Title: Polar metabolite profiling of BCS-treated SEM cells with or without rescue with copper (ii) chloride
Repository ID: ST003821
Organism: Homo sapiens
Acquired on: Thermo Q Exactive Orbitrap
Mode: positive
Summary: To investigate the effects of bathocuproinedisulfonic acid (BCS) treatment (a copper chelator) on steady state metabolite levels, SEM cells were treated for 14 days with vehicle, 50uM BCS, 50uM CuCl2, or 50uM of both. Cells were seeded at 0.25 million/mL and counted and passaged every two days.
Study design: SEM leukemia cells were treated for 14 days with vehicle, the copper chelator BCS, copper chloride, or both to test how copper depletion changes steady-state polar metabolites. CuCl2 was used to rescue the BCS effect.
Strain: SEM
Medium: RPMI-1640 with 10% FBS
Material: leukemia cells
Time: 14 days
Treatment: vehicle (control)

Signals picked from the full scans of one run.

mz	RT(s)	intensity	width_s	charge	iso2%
524.371	124	4.2e6	10	1	-
217.107	124	1.5e6	9	-	-
522.355	124	1.5e6	10	1	-
315.194	124	1.0e6	22	-	-
214.180	124	9.3e5	12	-	-
356.013	124	9.3e5	9	-	-
211.096	125	9.0e6	7	1	-
251.185	125	4.1e6	9	1	-
163.133	125	2.1e6	7	-	-
250.063	125	1.1e6	9	-	-
393.158	125	9.8e5	7	-	-
233.081	127	1.3e6	9	-	-
392.169	127	1.3e6	10	1	-
331.189	127	9.1e5	15	-	-
496.339	128	2.2e6	10	1	-
216.196	128	1.0e6	10	-	-
520.332	128	7.6e5	7	-	-
476.305	130	1.3e6	9	1	-
356.278	130	1.1e6	12	1	-
237.169	130	1.1e6	9	-	-
137.060	130	1.0e6	25	-	-
198.185	130	7.6e5	9	-	-
226.180	131	1.1e7	9	1	-
244.190	131	5.9e6	7	1	-
432.279	131	1.6e6	7	1	-
236.047	133	1.0e6	9	-	-
459.067	134	1.1e7	9	1	8
193.143	134	2.4e6	7	-	-
388.253	134	2.2e6	7	1	-
343.294	134	2.1e6	7	1	-
517.121	134	7.5e5	9	-	-
135.102	136	7.9e6	7	1	-
344.227	136	4.3e6	6	1	-
327.200	136	9.2e5	6	-	-
271.096	136	7.9e5	12	1	-
212.164	137	1.3e6	7	-	-
222.032	139	4.4e6	7	1	30
300.201	139	4.2e6	6	-	-
283.175	139	2.8e6	6	-	-
427.094	139	1.3e6	6	-	-
